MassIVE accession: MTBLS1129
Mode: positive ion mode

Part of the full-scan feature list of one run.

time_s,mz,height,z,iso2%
16,237.077,3.0e3,-,-
16,115.964,2.6e3,-,-
16,177.949,3.1e3,-,-
17,282.910,2.8e3,-,-
17,146.166,9.0e3,1,-
17,129.138,6.7e3,-,-
17,112.111,5.5e3,-,-
17,230.893,3.8e3,-,-
18,369.684,4.0e3,-,-
18,223.990,1.1e4,-,-
18,274.968,7.8e3,-,-
18,275.987,6.4e3,-,-
18,125.037,5.9e3,-,-
18,186.036,5.2e3,-,-
18,202.632,3.0e3,-,-
18,171.044,2.9e3,-,-
18,292.983,2.8e3,-,-
18,164.067,2.6e3,-,-
18,146.029,1.6e4,-,-
18,126.102,1.4e4,-,-
18,151.035,1.2e4,1,17
18,239.969,1.1e4,-,-
18,82.014,1.1e4,1,-
18,198.942,8.9e3,-,-
18,262.010,8.1e3,-,-
18,100.548,7.4e3,-,-
18,124.040,7.4e3,-,-
18,225.991,4.7e3,-,-
18,341.103,4.4e3,-,-
18,323.094,3.8e3,-,-
18,178.119,3.7e3,-,-
18,168.024,3.2e3,-,-
18,177.571,3.0e3,-,-
18,168.565,2.8e3,-,-
18,186.636,2.8e3,-,-
19,109.075,1.7e4,-,-
19,261.157,6.4e3,-,-
19,342.101,5.5e3,-,-
19,372.262,3.5e3,-,-
19,325.163,1.1e4,-,-
19,298.189,4.6e3,-,-
19,420.972,1.6e4,-,-
19,169.096,1.4e4,-,-
19,459.103,1.1e4,-,-
19,540.973,9.9e3,-,-
19,472.984,7.2e3,-,-
19,337.011,7.1e3,-,-
19,436.946,5.0e3,-,-
19,424.898,4.9e3,-,-
19,373.045,4.5e3,-,-
20,336.845,1.6e4,-,-
20,200.042,1.1e4,-,-
20,291.014,1.1e4,-,-
20,189.161,1.1e4,-,-
20,456.849,9.3e3,-,-
20,646.930,9.3e3,-,-
20,630.955,9.2e3,-,-
20,361.000,9.0e3,-,-
20,440.871,8.7e3,-,-
20,426.991,7.6e3,-,-
20,171.148,6.0e3,-,-
20,524.837,5.9e3,-,-
20,322.870,5.1e3,-,-
20,430.917,5.1e3,-,-
20,376.976,5.0e3,-,-
20,351.992,4.9e3,-,-
20,540.811,4.9e3,-,-
20,178.059,4.7e3,-,-
20,592.825,4.4e3,-,-
20,508.863,4.2e3,-,-
20,596.912,4.2e3,-,-
20,512.951,3.7e3,-,-
20,576.846,3.3e3,-,-
20,471.136,3.2e3,-,-
20,644.842,2.8e3,-,-
20,475.079,2.8e3,-,-
20,260.899,1.7e4,-,-
20,326.889,1.7e4,-,-
20,646.764,1.6e4,-,-
20,124.923,1.5e4,-,-
20,782.742,1.4e4,-,-
20,371.031,1.4e4,-,-
20,412.850,1.3e4,-,-
20,714.749,1.3e4,-,-
20,834.752,1.3e4,-,-
20,578.775,1.2e4,-,-
20,106.950,1.1e4,-,-
20,514.880,9.6e3,-,-
20,428.822,9.0e3,-,-
20,818.780,9.0e3,-,-
20,512.785,8.3e3,-,-
20,292.847,7.5e3,-,-
20,606.947,7.0e3,-,-
20,355.061,3.3e3,-,-
20,197.101,8.2e3,-,-
20,179.092,5.5e3,-,-
20,319.020,4.7e3,-,-
21,213.076,1.5e4,-,-
21,203.933,1.4e4,-,-
21,196.879,1.2e4,-,-
21,212.853,8.2e3,-,-
21,298.066,1.0e4,-,-
21,180.904,7.7e3,-,-
21,164.931,3.9e3,-,-
21,229.982,3.4e3,-,-
21,187.958,2.8e3,-,-
21,316.984,1.5e4,-,-
21,374.097,9.9e3,-,-
21,290.149,9.8e3,-,-
21,305.003,8.6e3,-,-
21,514.342,8.3e3,-,-
21,626.955,8.2e3,-,-
21,189.135,7.8e3,-,-
21,305.920,7.1e3,-,-
21,369.031,6.8e3,-,-
21,169.058,6.3e3,-,-
21,452.917,5.6e3,-,-
21,334.955,5.5e3,-,-
21,468.890,5.5e3,-,-
21,152.032,5.3e3,-,-
21,353.055,5.2e3,-,-
21,151.048,4.9e3,-,-
21,238.046,4.5e3,-,-
21,157.108,4.4e3,-,-
21,246.180,4.4e3,-,-
21,321.891,4.3e3,-,-
21,481.959,4.2e3,-,-
21,615.896,4.2e3,-,-
21,192.024,3.9e3,-,-
21,140.067,3.8e3,-,-
21,155.043,2.9e3,-,-
21,599.911,2.9e3,-,-
21,644.930,2.7e3,-,-
22,320.977,1.4e4,-,-
22,467.976,1.2e4,-,-
22,304.162,9.8e3,-,-
22,445.992,9.0e3,-,-
22,241.032,8.7e3,-,-
22,414.003,8.3e3,-,-
22,451.996,8.3e3,-,-
22,483.950,7.6e3,-,-
22,614.973,6.3e3,-,-
22,336.951,6.1e3,-,-
22,346.035,5.5e3,-,-
22,276.157,5.4e3,-,-
22,592.992,5.3e3,-,-
22,630.949,4.9e3,-,-
22,288.986,4.7e3,-,-
22,315.203,4.5e3,-,-
22,417.250,4.1e3,-,-
22,375.203,3.9e3,-,-
22,331.199,3.6e3,-,-
22,598.996,3.4e3,-,-
22,289.947,2.5e3,-,-
22,159.077,1.1e4,-,-
22,340.022,1.1e4,-,-
22,221.187,8.1e3,-,-
22,362.006,6.9e3,-,-
22,102.055,6.7e3,-,-
22,270.067,3.7e3,-,-
22,329.005,3.6e3,-,-
22,509.003,3.2e3,-,-
22,446.905,3.1e3,-,-
22,290.966,2.6e3,-,-
22,533.081,2.5e3,-,-
22,549.059,2.5e3,-,-
22,377.982,2.5e3,-,-
22,253.007,8.6e3,-,-
22,268.982,3.9e3,-,-
22,261.038,3.8e3,-,-
22,360.070,3.2e3,-,-
22,338.034,2.7e3,-,-
22,324.047,1.4e4,-,-
22,114.066,1.1e4,-,-
22,264.121,9.0e3,-,-
22,292.108,8.4e3,-,-
22,249.155,7.3e3,-,-
22,370.072,7.0e3,-,-
22,255.065,6.0e3,-,-
22,171.151,5.1e3,-,-
22,112.999,4.6e3,-,-
22,262.103,4.0e3,-,-
22,674.158,3.5e3,-,-
22,730.244,2.7e3,-,-
22,243.031,2.6e3,-,-
22,300.058,2.5e3,-,-
23,332.096,1.5e4,-,-
23,274.093,1.0e4,-,-
23,568.190,9.9e3,1,-
23,298.054,7.6e3,-,-
23,138.055,6.2e3,-,-
23,171.148,5.4e3,-,-
23,320.231,5.1e3,-,-
23,641.104,5.0e3,-,-
23,467.050,4.7e3,-,-
23,260.172,4.2e3,-,-
23,256.017,3.2e3,-,-
23,310.115,2.6e3,-,-
23,647.119,2.5e3,-,-
23,228.978,1.2e4,-,-
23,450.162,1.1e4,-,-
23,466.138,7.7e3,-,-
23,584.161,5.7e3,1,-
23,177.007,5.3e3,-,-
23,488.262,5.0e3,1,-
23,260.053,3.3e3,-,-
23,422.110,3.1e3,-,-
23,406.134,3.0e3,-,-
23,803.156,2.7e3,-,-
23,70.065,2.5e3,-,-
23,263.018,1.2e4,-,-
23,345.216,1.1e4,1,-
23,546.306,8.9e3,-,-
23,244.082,8.3e3,-,-
23,369.251,8.1e3,1,-
23,317.196,7.9e3,-,-
23,371.061,7.5e3,-,-
23,363.189,7.0e3,-,-
23,374.223,5.9e3,-,-
23,851.270,5.9e3,1,-
23,331.208,5.0e3,-,-
23,388.229,4.9e3,-,-
23,403.090,4.7e3,-,-
23,329.196,4.7e3,-,-
23,347.228,3.8e3,-,-
23,867.240,3.7e3,-,-
23,127.034,3.4e3,-,-
23,357.251,3.2e3,-,-
23,431.238,3.2e3,-,-
23,471.331,2.7e3,-,-
23,315.058,2.6e3,-,-
23,461.272,2.6e3,-,-
23,353.093,2.5e3,2,-
24,361.184,1.5e4,-,-
24,136.062,1.4e4,-,-
24,542.372,1.3e4,1,-
24,144.101,1.2e4,-,-
24,386.240,1.0e4,-,-
24,360.225,1.0e4,-,-
24,112.050,9.8e3,-,-
24,346.041,8.5e3,-,-
24,194.049,8.1e3,-,-
24,343.212,7.9e3,-,-
24,187.110,7.9e3,-,-
24,268.053,7.5e3,-,-
24,314.085,6.1e3,-,-
24,428.291,6.0e3,-,-
24,375.222,5.3e3,-,-
24,373.220,4.5e3,-,-
24,238.039,4.5e3,-,-
24,246.183,4.0e3,-,-
24,402.243,3.4e3,-,-
24,228.081,3.4e3,-,-
24,303.206,3.4e3,-,-
24,432.245,2.9e3,-,-
24,627.387,2.9e3,-,-
24,293.946,2.8e3,-,-
24,473.278,2.7e3,-,-
24,499.122,2.6e3,-,-
24,173.092,2.6e3,-,-
24,277.103,1.2e4,-,-
24,192.160,8.8e3,-,-
24,172.133,8.0e3,-,-
24,166.086,3.2e3,-,-
24,405.211,1.6e4,1,-
24,145.049,1.5e4,-,-
24,207.986,3.1e3,-,-
25,223.965,3.8e3,-,-
25,172.957,3.5e3,-,-
25,136.932,1.7e4,-,-
25,193.931,6.0e3,-,-
25,131.930,2.9e3,-,-
25,161.981,5.5e3,1,-
25,254.011,2.8e3,-,-
26,204.997,1.2e4,-,-
26,292.200,4.9e3,-,-
26,218.151,4.3e3,-,-
26,270.952,3.5e3,-,-
26,265.023,6.6e3,-,-
26,296.066,3.1e3,-,-
26,179.991,3.4e3,-,-
26,233.915,2.7e3,-,-
27,229.152,3.7e3,-,-
27,112.007,3.5e3,-,-
27,163.969,3.0e3,-,-
27,218.983,8.3e3,-,-
27,218.154,4.3e3,-,-
27,275.933,2.6e3,-,-
27,266.892,2.5e3,-,-
27,236.995,3.5e3,-,-
27,172.977,2.6e3,-,-
28,223.008,5.3e3,-,-
28,112.978,2.5e3,-,-
29,646.040,5.0e3,-,-
29,232.013,4.8e3,-,-
29,165.048,2.5e3,-,-
30,156.042,1.3e4,-,-
30,160.988,5.3e3,-,-
30,255.945,3.6e3,-,-
30,257.979,3.1e3,-,-
30,123.040,5.7e3,-,-
30,169.044,3.4e3,-,-
30,145.000,2.7e3,-,-
31,140.067,7.8e3,-,-
31,255.003,4.5e3,-,-
31,159.969,1.0e4,-,-
31,203.036,8.8e3,-,-
31,187.056,6.5e3,-,-
31,185.023,6.4e3,-,-
31,146.028,4.0e3,-,-
31,162.008,3.3e3,-,-
31,258.946,3.0e3,-,-
31,108.536,2.5e3,-,-
31,77.039,1.2e4,-,-
31,88.023,1.1e4,-,-
31,194.154,1.0e4,-,-
31,199.188,4.4e3,-,-
31,375.216,4.1e3,-,-
31,345.216,3.4e3,-,-
32,160.134,1.5e4,1,-
32,136.061,7.8e3,-,-
32,188.127,3.1e3,-,-
32,182.985,2.7e3,-,-
32,202.038,7.7e3,-,-
32,317.981,2.9e3,-,-
32,196.984,5.2e3,-,-
32,515.141,4.6e3,2,-
32,189.123,4.2e3,-,-
33,236.073,1.2e4,-,-
33,361.183,1.1e4,-,-
33,112.050,9.7e3,-,-
33,324.057,5.6e3,-,-
33,346.036,4.8e3,-,-
33,368.989,4.1e3,-,-
33,371.112,4.0e3,-,-
33,263.012,3.3e3,-,-
33,596.172,3.2e3,2,-
33,313.047,2.6e3,-,-
33,304.160,2.5e3,-,-
33,192.159,6.7e3,-,-
33,231.082,4.0e3,-,-
33,395.033,2.5e3,-,-
33,152.001,1.6e4,1,-
33,201.006,1.5e4,-,-
33,278.054,1.4e4,-,-
33,226.961,1.3e4,-,-
33,110.974,1.2e4,-,-
33,234.028,1.2e4,-,-
33,309.048,1.1e4,-,-
33,203.039,1.0e4,-,-
33,136.023,9.6e3,-,-
33,139.018,9.4e3,-,-
33,297.014,5.9e3,-,-
33,154.034,5.0e3,-,-
33,365.007,4.6e3,1,-
33,173.009,4.1e3,-,-
33,185.027,3.6e3,-,-
33,315.021,3.0e3,-,-
33,316.991,2.6e3,-,-
34,154.990,8.2e3,-,-
34,377.024,4.8e3,1,-
34,252.988,4.5e3,-,-
34,459.012,4.4e3,-,-
34,353.015,3.7e3,-,-
34,408.973,3.0e3,-,-
34,354.935,2.8e3,-,-
34,191.979,2.6e3,-,-
34,193.927,2.5e3,-,-
34,424.995,2.4e3,-,-
34,145.049,1.3e4,-,-
34,302.970,1.1e4,1,-
34,393.001,7.8e3,1,-
34,167.509,6.1e3,-,-
34,158.505,6.0e3,-,-
34,229.046,3.7e3,-,-
34,320.982,3.5e3,-,-
34,183.006,2.5e3,-,-
34,144.101,4.6e3,-,-
34,362.008,5.2e3,-,-
34,96.043,3.5e3,-,-
34,271.683,3.4e3,2,-
34,337.054,2.5e3,-,-
35,249.046,3.3e3,-,-
35,135.026,2.8e3,-,-
35,324.044,1.4e4,1,-
35,439.005,3.9e3,1,-
35,283.034,2.7e3,-,-
35,177.024,2.5e3,-,-
35,308.089,9.7e3,1,7
36,272.967,1.4e4,-,-
36,295.063,1.3e4,-,-
36,311.030,1.3e4,1,-
36,409.001,1.3e4,1,-
36,236.970,1.0e4,-,-
36,156.019,8.1e3,2,-
36,120.019,5.6e3,-,-
36,300.004,5.5e3,-,-
36,288.028,4.7e3,2,-
36,401.060,4.0e3,-,-
36,341.057,3.5e3,1,-
